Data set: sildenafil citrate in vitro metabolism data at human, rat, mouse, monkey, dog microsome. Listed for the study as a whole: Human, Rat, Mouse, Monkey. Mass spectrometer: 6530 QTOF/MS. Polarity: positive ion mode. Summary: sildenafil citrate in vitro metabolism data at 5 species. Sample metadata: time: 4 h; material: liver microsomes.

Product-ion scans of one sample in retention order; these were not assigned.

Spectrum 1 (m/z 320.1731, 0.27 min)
BEGIN PEAKS
101.925;999
125.053;405
131.976;187
133.915;767
138.961;270
140.914;297
146.033;332
154.950;280
156.901;323
160.914;267
161.062;359
173.945;234
180.926;222
188.003;226
200.926;609
202.906;592
211.020;360
217.888;376
END PEAKS

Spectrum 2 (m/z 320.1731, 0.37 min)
BEGIN PEAKS
110.990;490
115.021;976
128.941;195
129.896;355
146.926;492
147.001;621
147.036;194
147.867;382
149.018;226
154.007;194
158.971;234
170.937;254
172.934;999
190.903;177
202.907;250
224.893;128
240.902;414
244.877;285
END PEAKS

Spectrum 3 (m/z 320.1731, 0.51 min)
BEGIN PEAKS
105.031;258
106.976;362
114.947;343
131.981;106
133.040;500
140.964;999
141.911;179
142.947;98
144.918;178
146.915;211
170.093;63
182.908;401
199.928;196
202.912;309
208.047;89
217.047;390
242.887;576
265.262;178
END PEAKS

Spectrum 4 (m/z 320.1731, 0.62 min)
BEGIN PEAKS
108.967;383
111.867;475
112.962;400
115.008;181
116.920;433
125.954;104
140.922;655
145.033;272
158.917;999
161.057;432
174.980;143
181.923;129
198.925;475
217.045;446
243.232;120
270.852;220
272.846;150
291.974;124
END PEAKS

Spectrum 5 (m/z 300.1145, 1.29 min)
BEGIN PEAKS
105.972;510
109.954;532
110.066;455
110.089;462
110.961;491
112.112;505
120.086;697
120.952;727
120.986;850
122.966;800
136.881;435
147.001;408
158.940;497
177.028;528
187.030;465
189.045;519
190.054;999
210.030;387
END PEAKS

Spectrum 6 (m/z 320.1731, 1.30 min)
BEGIN PEAKS
103.934;114
112.109;549
118.089;999
125.070;257
126.065;156
129.008;245
138.905;123
140.963;196
144.913;230
147.043;351
154.965;224
178.958;226
183.042;201
183.941;134
188.917;252
204.907;115
207.989;164
258.004;162
END PEAKS

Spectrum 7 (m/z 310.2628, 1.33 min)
BEGIN PEAKS
110.063;85
110.099;88
112.113;306
112.903;75
116.970;88
122.061;536
124.075;190
130.110;67
138.987;79
139.087;999
150.953;106
154.954;109
155.898;98
160.963;97
184.899;92
202.913;68
220.926;119
265.090;118
END PEAKS

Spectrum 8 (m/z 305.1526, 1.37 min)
BEGIN PEAKS
101.968;375
103.968;355
113.988;437
114.981;988
125.984;815
128.001;638
128.995;999
129.100;763
130.995;433
139.978;363
140.989;499
143.015;634
145.025;403
154.012;335
157.030;367
183.039;292
184.046;373
185.035;399
END PEAKS

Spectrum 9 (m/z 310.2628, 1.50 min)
BEGIN PEAKS
110.073;825
110.970;164
111.054;999
111.100;601
112.074;377
112.110;778
114.108;341
116.070;266
122.058;958
125.075;501
133.079;168
137.081;204
139.090;770
153.116;242
154.058;537
207.106;167
231.838;328
244.149;218
END PEAKS

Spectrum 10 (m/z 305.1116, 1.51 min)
BEGIN PEAKS
103.014;193
112.075;351
112.107;371
125.971;154
126.128;765
127.999;233
128.942;532
139.896;146
149.077;354
151.012;436
151.064;261
167.020;999
170.938;123
178.099;228
182.900;151
205.057;478
228.222;123
231.143;668
END PEAKS

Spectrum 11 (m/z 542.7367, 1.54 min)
BEGIN PEAKS
122.925;999
124.921;123
192.953;36
212.853;193
214.847;31
254.864;128
256.870;93
352.749;30
368.728;77
END PEAKS

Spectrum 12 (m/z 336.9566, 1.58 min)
BEGIN PEAKS
108.045;999
136.949;69
160.048;65
166.203;138
203.792;67
204.056;635
204.101;84
240.081;240
241.085;86
256.014;82
262.173;65
268.038;58
330.953;67
END PEAKS

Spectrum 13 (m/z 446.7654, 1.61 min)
BEGIN PEAKS
174.898;164
212.853;999
214.847;181
330.775;35
346.144;62
END PEAKS

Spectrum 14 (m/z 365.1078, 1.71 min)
BEGIN PEAKS
112.110;420
122.157;76
124.937;104
125.145;142
171.904;84
204.068;121
212.853;999
218.857;471
234.842;310
250.814;894
250.879;75
252.803;593
287.866;105
297.264;143
311.255;109
334.738;157
336.759;75
359.190;75
END PEAKS

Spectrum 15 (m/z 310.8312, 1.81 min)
BEGIN PEAKS
118.890;113
124.928;176
125.931;130
136.071;999
140.997;141
150.096;324
197.792;162
198.999;110
212.847;262
214.856;150
227.106;112
231.135;106
247.141;103
END PEAKS

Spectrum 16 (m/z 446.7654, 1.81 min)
BEGIN PEAKS
174.894;129
212.854;999
214.848;262
END PEAKS

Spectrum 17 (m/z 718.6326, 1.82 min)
BEGIN PEAKS
174.896;75
212.852;999
214.850;264
330.776;494
332.775;147
348.786;71
368.732;68
448.692;88
450.690;54
488.658;31
END PEAKS

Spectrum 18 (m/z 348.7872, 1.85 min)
BEGIN PEAKS
109.957;71
112.893;218
129.998;56
159.866;56
161.081;423
172.047;56
198.957;56
212.853;999
213.055;78
213.820;64
221.194;58
234.947;63
249.937;58
259.004;56
262.118;57
269.301;106
329.835;74
END PEAKS

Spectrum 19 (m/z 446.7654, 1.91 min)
BEGIN PEAKS
174.896;163
212.852;999
214.849;187
END PEAKS

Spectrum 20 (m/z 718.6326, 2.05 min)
BEGIN PEAKS
174.899;97
212.853;999
214.853;156
250.806;50
292.818;37
330.779;519
332.776;265
348.783;65
352.763;33
448.698;60
END PEAKS

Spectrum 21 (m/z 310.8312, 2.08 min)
BEGIN PEAKS
105.002;152
111.124;108
118.993;231
122.055;662
122.946;207
136.931;171
139.093;799
175.089;137
180.205;164
196.199;110
202.906;999
226.145;113
246.794;116
259.274;111
273.031;124
END PEAKS

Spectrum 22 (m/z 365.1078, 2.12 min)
BEGIN PEAKS
120.949;149
128.035;858
130.141;999
154.898;108
172.094;93
200.926;454
203.059;76
203.799;80
215.134;154
220.915;599
237.835;101
246.095;135
308.078;89
320.212;178
328.721;75
329.861;73
340.943;117
342.306;83
END PEAKS

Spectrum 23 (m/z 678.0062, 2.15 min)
BEGIN PEAKS
129.104;141
136.063;368
174.893;219
212.853;853
215.070;99
216.909;483
232.960;311
274.802;93
312.054;543
312.930;258
330.066;254
330.768;184
330.941;999
348.951;186
350.004;327
368.013;154
410.913;104
447.973;266
END PEAKS

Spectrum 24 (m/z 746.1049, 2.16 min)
BEGIN PEAKS
108.044;135
136.062;350
150.056;421
151.058;69
176.993;66
178.087;67
204.068;103
258.055;49
276.064;49
302.043;999
303.047;103
312.047;52
320.056;404
321.060;53
400.016;163
410.031;44
496.050;64
594.009;57
END PEAKS

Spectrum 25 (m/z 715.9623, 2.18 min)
BEGIN PEAKS
156.885;336
174.898;532
176.894;222
212.850;228
236.851;189
252.905;148
254.867;210
270.920;320
288.930;429
290.928;134
350.012;189
350.885;220
368.895;999
370.894;207
386.912;207
405.986;237
448.863;141
485.937;205
END PEAKS

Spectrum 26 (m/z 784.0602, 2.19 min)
BEGIN PEAKS
178.084;437
196.096;184
204.065;365
222.076;389
312.052;786
312.936;241
320.059;197
330.057;383
330.940;887
331.060;250
340.000;999
341.008;245
350.006;842
368.019;196
419.968;184
437.977;489
447.983;334
465.990;260
END PEAKS

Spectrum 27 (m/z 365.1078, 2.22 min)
BEGIN PEAKS
108.044;378
136.066;275
136.936;309
141.039;815
150.107;157
150.911;440
151.907;666
165.062;193
173.045;626
178.919;168
180.952;213
182.910;349
186.924;197
202.906;912
203.063;999
204.937;315
223.102;179
250.908;330
END PEAKS

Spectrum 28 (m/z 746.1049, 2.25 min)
BEGIN PEAKS
108.046;131
136.063;379
150.055;371
151.060;37
176.995;35
178.085;56
204.065;88
222.078;50
258.057;77
276.065;109
302.044;999
303.049;150
312.051;43
320.056;394
321.059;70
400.024;96
410.025;45
594.022;33
END PEAKS

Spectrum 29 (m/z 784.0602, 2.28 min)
BEGIN PEAKS
150.056;186
160.081;364
178.085;215
204.067;264
216.906;255
222.077;413
302.047;226
312.055;283
312.935;261
320.056;210
330.062;159
330.944;998
339.999;999
350.007;543
368.011;281
437.983;326
447.988;222
465.995;185
END PEAKS

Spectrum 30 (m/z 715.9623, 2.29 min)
BEGIN PEAKS
136.063;213
156.884;636
174.897;999
212.852;226
236.856;383
250.100;383
252.906;387
254.863;245
256.868;572
266.862;194
270.918;605
288.929;912
320.867;228
349.998;258
350.883;509
351.894;233
368.894;988
428.040;212
END PEAKS

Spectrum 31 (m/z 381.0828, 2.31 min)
BEGIN PEAKS
110.069;108
130.064;171
136.066;507
148.036;277
150.060;277
168.897;110
181.093;200
194.965;251
198.015;120
202.907;416
205.063;91
214.857;483
216.923;241
220.924;999
227.859;82
238.891;94
251.011;102
282.870;102
END PEAKS

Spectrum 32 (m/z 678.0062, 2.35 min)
BEGIN PEAKS
130.105;86
134.986;190
136.059;116
136.943;92
212.853;185
216.905;521
250.098;119
312.050;279
312.929;238
330.063;766
330.940;999
331.069;112
350.004;351
368.023;243
410.733;85
410.912;286
447.982;146
590.244;99
END PEAKS

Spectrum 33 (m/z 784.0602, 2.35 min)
BEGIN PEAKS
150.057;300
160.076;154
178.091;379
204.062;170
222.078;154
250.097;211
302.049;105
312.059;274
312.928;365
330.057;343
330.941;999
331.937;112
340.000;496
350.006;578
368.019;261
437.980;250
447.991;195
465.988;123
END PEAKS

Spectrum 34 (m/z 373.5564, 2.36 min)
BEGIN PEAKS
107.037;35
108.044;481
118.921;36
119.037;55
120.039;59
123.053;55
125.067;95
136.063;999
136.929;39
137.061;79
176.065;68
200.920;307
204.068;45
218.934;38
234.878;34
END PEAKS

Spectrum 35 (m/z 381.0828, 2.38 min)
BEGIN PEAKS
110.070;330
123.059;724
123.982;285
135.056;239
136.061;694
148.040;205
161.893;421
175.114;334
186.076;219
200.923;668
202.907;999
207.086;263
218.932;473
220.917;355
240.089;264
258.919;245
305.811;218
318.851;208
END PEAKS

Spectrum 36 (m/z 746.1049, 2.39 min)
BEGIN PEAKS
108.044;106
136.062;329
137.068;34
150.056;346
178.086;51
204.065;50
258.057;41
276.068;80
302.044;999
303.046;175
312.051;39
320.054;365
321.057;63
330.056;37
400.024;113
410.026;56
428.037;44
594.020;51
END PEAKS

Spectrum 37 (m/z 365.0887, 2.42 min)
BEGIN PEAKS
108.049;145
119.038;557
131.086;201
140.956;252
152.903;344
161.895;120
167.029;376
176.993;363
184.900;320
200.923;444
202.914;999
203.055;271
213.870;178
220.930;326
234.874;489
280.876;332
282.866;117
302.886;240
END PEAKS

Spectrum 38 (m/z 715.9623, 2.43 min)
BEGIN PEAKS
101.077;210
136.055;195
156.887;796
174.897;826
214.068;212
236.859;565
250.095;254
252.904;294
288.933;240
350.880;346
359.916;172
368.895;999
370.892;171
374.158;206
386.893;196
405.968;293
448.842;259
485.944;279
END PEAKS

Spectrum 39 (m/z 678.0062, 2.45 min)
BEGIN PEAKS
134.983;424
136.061;217
216.905;501
218.902;139
238.882;165
312.055;282
312.935;419
318.927;149
330.062;999
330.942;737
350.005;367
352.008;164
362.890;139
366.909;133
368.021;145
410.905;205
447.994;134
522.755;126
END PEAKS

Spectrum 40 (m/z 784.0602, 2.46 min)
BEGIN PEAKS
150.052;155
161.076;241
178.080;318
204.069;378
222.081;561
228.900;182
252.026;234
312.052;209
312.925;280
330.942;581
340.000;999
350.007;817
358.002;198
368.026;335
437.982;220
447.988;296
465.996;290
475.055;174
END PEAKS

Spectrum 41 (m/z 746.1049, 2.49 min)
BEGIN PEAKS
108.044;87
136.062;345
137.064;43
150.056;327
151.057;53
178.088;76
204.067;57
222.079;39
258.052;45
276.066;51
302.045;999
303.050;112
312.052;54
320.054;323
321.057;59
400.020;68
410.030;54
576.006;38
END PEAKS

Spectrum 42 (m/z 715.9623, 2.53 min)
BEGIN PEAKS
156.888;999
158.891;232
174.900;637
214.951;530
250.094;356
252.907;431
256.867;270
282.170;285
306.957;320
350.885;361
368.896;863
369.897;480
370.889;497
378.186;217
386.894;431
404.822;287
405.974;368
503.952;349
END PEAKS

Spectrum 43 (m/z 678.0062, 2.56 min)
BEGIN PEAKS
134.985;547
136.062;710
174.019;385
175.023;154
214.078;149
216.908;482
312.045;786
312.928;260
330.062;999
330.942;782
348.943;357
350.005;365
369.011;275
410.908;234
447.992;417
465.828;149
513.307;146
600.785;161
END PEAKS

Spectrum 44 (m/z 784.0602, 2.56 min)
BEGIN PEAKS
108.043;247
204.071;254
232.093;231
242.025;200
302.046;211
312.052;494
312.929;288
330.065;411
330.941;999
331.078;176
339.998;833
341.005;229
350.003;850
368.018;305
419.963;210
447.979;259
466.001;178
467.986;194
END PEAKS

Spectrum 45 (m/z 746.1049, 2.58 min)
BEGIN PEAKS
108.044;125
136.063;325
137.065;34
150.056;284
151.057;51
178.089;59
204.069;104
258.054;50
276.064;58
302.045;999
303.046;164
312.050;77
320.057;327
321.057;66
330.065;44
400.021;104
410.027;51
594.030;34
END PEAKS

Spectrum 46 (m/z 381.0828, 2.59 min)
BEGIN PEAKS
108.047;231
109.046;177
120.950;170
136.061;999
137.056;427
150.051;139
151.017;214
160.069;150
164.956;165
200.916;245
202.910;395
220.924;451
222.103;158
262.870;153
306.833;137
322.864;147
356.781;690
356.995;277
END PEAKS

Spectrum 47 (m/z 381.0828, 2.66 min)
BEGIN PEAKS
108.042;370
112.111;170
118.916;125
136.062;849
136.929;123
173.130;173
174.960;169
200.913;139
201.920;127
202.909;999
220.921;650
228.136;134
232.866;312
254.060;138
262.931;170
263.049;146
302.851;330
336.781;134
END PEAKS

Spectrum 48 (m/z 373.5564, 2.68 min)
BEGIN PEAKS
108.046;273
119.039;101
136.062;999
136.931;46
137.070;72
150.058;36
158.062;32
182.907;36
200.918;38
END PEAKS

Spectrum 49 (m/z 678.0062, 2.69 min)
BEGIN PEAKS
136.060;628
153.081;292
176.996;453
186.073;241
216.905;815
232.977;199
233.134;297
284.904;201
298.893;221
312.053;599
312.928;366
330.053;812
330.937;999
350.009;248
368.026;323
410.925;467
466.003;252
500.799;507
END PEAKS

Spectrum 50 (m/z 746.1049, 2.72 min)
BEGIN PEAKS
108.045;86
136.063;318
150.057;315
178.087;64
204.065;64
276.063;79
302.044;999
303.048;157
304.047;34
312.053;35
320.056;310
321.056;34
400.021;110
410.031;67
END PEAKS

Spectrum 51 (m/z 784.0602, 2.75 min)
BEGIN PEAKS
204.069;385
205.066;297
222.075;280
296.872;168
302.039;163
312.050;225
312.929;552
330.941;909
340.003;999
350.004;350
358.022;174
359.027;155
368.012;284
368.063;185
437.984;213
447.983;215
570.129;159
631.962;245
END PEAKS

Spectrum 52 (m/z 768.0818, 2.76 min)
BEGIN PEAKS
167.083;645
178.087;517
204.066;426
250.099;909
296.958;999
300.890;695
304.049;674
312.059;758
314.972;916
320.939;376
330.058;603
334.032;410
336.042;433
366.989;450
459.017;362
485.986;435
518.993;759
520.963;378
END PEAKS

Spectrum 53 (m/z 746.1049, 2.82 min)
BEGIN PEAKS
108.043;85
136.064;290
150.056;264
176.994;42
204.067;97
258.053;40
276.066;93
302.045;999
303.047;172
304.053;32
312.053;79
320.056;350
321.061;38
330.063;45
400.017;92
410.032;46
576.016;32
594.017;55
END PEAKS

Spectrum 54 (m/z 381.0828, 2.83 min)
BEGIN PEAKS
108.044;245
129.138;110
132.077;129
133.896;111
136.064;999
162.074;165
176.995;117
182.902;158
200.919;141
202.912;804
214.871;131
220.918;762
232.073;279
232.868;235
238.006;191
242.862;152
262.879;153
322.862;248
END PEAKS

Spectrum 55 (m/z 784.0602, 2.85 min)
BEGIN PEAKS
150.053;961
223.078;336
302.052;572
312.050;481
330.945;999
340.003;974
350.013;551
351.992;364
368.016;455
369.008;375
370.020;506
437.971;449
447.980;538
448.979;460
449.996;477
569.147;617
631.957;370
670.048;570
END PEAKS

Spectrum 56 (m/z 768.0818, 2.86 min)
BEGIN PEAKS
136.064;442
198.970;447
204.065;383
216.984;342
222.069;371
314.968;968
320.062;332
330.051;408
334.032;599
403.996;302
404.982;481
421.009;999
422.004;480
422.994;378
433.025;376
518.971;497
529.732;441
584.980;345
END PEAKS

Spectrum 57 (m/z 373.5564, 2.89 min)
BEGIN PEAKS
108.045;320
119.037;117
123.057;34
136.062;999
136.929;31
137.067;50
151.080;40
176.997;42
204.065;37
280.880;33
END PEAKS

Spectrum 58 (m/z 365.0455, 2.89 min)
BEGIN PEAKS
100.041;183
108.044;135
116.075;102
120.045;100
123.059;95
136.061;161
136.931;158
137.071;90
152.899;135
184.909;95
186.081;97
198.892;83
202.911;999
214.147;75
218.938;85
220.921;468
232.875;241
235.079;96
END PEAKS

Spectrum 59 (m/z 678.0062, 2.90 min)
BEGIN PEAKS
136.060;999
136.974;207
216.911;411
276.071;233
298.906;170
312.048;941
322.894;210
328.882;271
330.059;734
330.953;501
350.003;594
369.018;174
465.988;228
496.267;170
502.779;283
514.711;190
520.800;224
663.857;338
END PEAKS

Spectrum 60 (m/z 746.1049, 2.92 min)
BEGIN PEAKS
108.046;96
136.062;291
150.056;355
176.995;73
178.086;69
204.067;97
258.051;38
276.066;123
302.045;999
303.047;138
304.046;32
312.048;68
320.056;224
321.059;72
400.025;98
428.029;41
478.028;31
594.011;43
END PEAKS
